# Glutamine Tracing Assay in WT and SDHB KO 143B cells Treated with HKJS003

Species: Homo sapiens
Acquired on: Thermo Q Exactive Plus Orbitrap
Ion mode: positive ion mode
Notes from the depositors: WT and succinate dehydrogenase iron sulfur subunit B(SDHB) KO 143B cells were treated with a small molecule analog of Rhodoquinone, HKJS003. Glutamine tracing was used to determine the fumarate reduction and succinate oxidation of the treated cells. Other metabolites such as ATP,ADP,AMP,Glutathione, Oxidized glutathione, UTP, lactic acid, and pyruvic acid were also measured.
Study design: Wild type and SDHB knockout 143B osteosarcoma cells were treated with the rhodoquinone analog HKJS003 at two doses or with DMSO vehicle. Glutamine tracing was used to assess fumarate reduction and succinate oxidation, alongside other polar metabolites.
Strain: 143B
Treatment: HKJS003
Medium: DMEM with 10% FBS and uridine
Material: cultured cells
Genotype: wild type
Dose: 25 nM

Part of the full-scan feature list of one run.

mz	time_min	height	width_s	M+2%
571.000	9.91	1.9e5	16	34
510.994	9.91	1.5e5	14	-
613.124	9.91	6.5e4	10	-
130.164	9.91	5.7e4	27	-
118.091	9.91	4.7e4	14	-
725.926	9.91	3.9e4	12	-
114.055	9.91	3.8e4	16	-
551.954	9.91	3.5e4	10	-
186.016	9.94	2.7e5	13	-
260.197	9.94	8.0e4	14	-
207.998	9.94	7.5e4	15	-
546.999	9.94	3.6e4	10	-
213.094	9.94	3.4e4	36	-
144.066	9.94	3.4e4	44	-
143.118	9.94	3.4e4	68	-
570.458	9.94	3.2e4	17	-
300.202	9.94	2.9e4	15	-
529.987	9.96	9.0e4	22	-
171.102	9.96	4.7e4	23	-
612.121	9.99	2.6e5	13	-
426.991	9.99	1.3e5	13	-
88.040	9.99	8.3e4	16	-
104.104	9.99	6.5e4	9	-
187.013	9.99	4.9e4	12	-
248.237	9.99	3.4e4	55	-
163.123	9.99	3.0e4	16	-
126.078	9.99	3.0e4	6	-
450.068	10.01	1.3e5	13	-
97.029	10.01	1.1e5	12	-
611.027	10.01	1.1e5	13	-
553.061	10.01	1.1e5	16	-
567.063	10.01	8.5e4	13	-
91.055	10.01	6.8e4	23	-
134.045	10.01	5.0e4	12	-
214.099	10.01	4.7e4	62	-
244.033	10.01	3.0e4	22	-
191.066	10.04	1.9e5	15	-
205.155	10.04	1.3e5	22	-
104.110	10.04	7.9e4	12	-
222.116	10.04	7.3e4	35	-
130.164	10.04	5.2e4	22	-
192.063	10.04	4.0e4	12	-
313.176	10.04	4.0e4	22	-
536.374	10.04	3.4e4	28	-
283.227	10.04	3.3e4	17	-
290.146	10.06	5.3e4	9	-
220.133	10.06	3.8e4	16	-
137.082	10.06	3.4e4	48	-
436.343	10.06	2.9e4	22	-
172.112	10.06	2.5e4	9	-
291.130	10.08	1.7e5	12	-
295.144	10.08	1.4e5	12	-
294.140	10.08	5.7e4	9	-
105.104	10.08	3.9e4	17	-
87.045	10.08	3.7e4	9	-
364.065	10.11	3.9e4	9	-
380.858	10.11	3.8e4	9	-
117.111	10.11	3.6e4	42	-
236.165	10.11	3.4e4	10	-
183.169	10.11	3.3e4	19	-
303.048	10.13	6.5e4	16	-
204.008	10.13	4.7e4	10	-
118.082	10.13	4.4e4	17	-
225.185	10.13	3.7e4	58	-
344.228	10.13	3.6e4	13	-
333.300	10.13	3.5e4	23	-
168.978	10.13	3.0e4	19	-
196.133	10.13	2.8e4	52	-
424.960	10.16	4.6e4	12	-
141.091	10.16	4.2e4	94	-
132.166	10.16	3.6e4	54	-
106.112	10.16	3.3e4	13	-
84.064	10.16	3.3e4	44	-
142.142	10.16	3.2e4	13	-
108.058	10.16	2.9e4	10	-
150.078	10.18	4.0e4	13	-
99.045	10.18	3.7e4	13	-
243.027	10.20	3.1e5	12	-
98.985	10.20	2.3e5	13	-
140.011	10.20	1.4e5	15	-
333.058	10.20	7.3e4	13	-
433.109	10.20	5.6e4	10	-
440.963	10.20	4.2e4	10	-
744.083	10.20	4.0e4	9	-
214.180	10.20	3.3e4	9	-
139.098	10.20	2.8e4	20	-
261.037	10.23	2.3e5	13	-
207.005	10.23	2.0e5	10	-
278.064	10.23	1.5e5	13	-
402.978	10.23	6.8e4	13	-
543.050	10.23	5.4e4	6	-
150.128	10.23	4.0e4	152	-
384.072	10.23	3.9e4	7	-
160.133	10.23	3.5e4	16	-
168.066	10.23	3.5e4	9	-
150.027	10.23	3.4e4	10	-
358.234	10.23	3.2e4	22	-
462.945	10.23	2.5e4	6	-
350.156	10.25	3.0e5	10	-
305.001	10.25	1.9e5	15	-
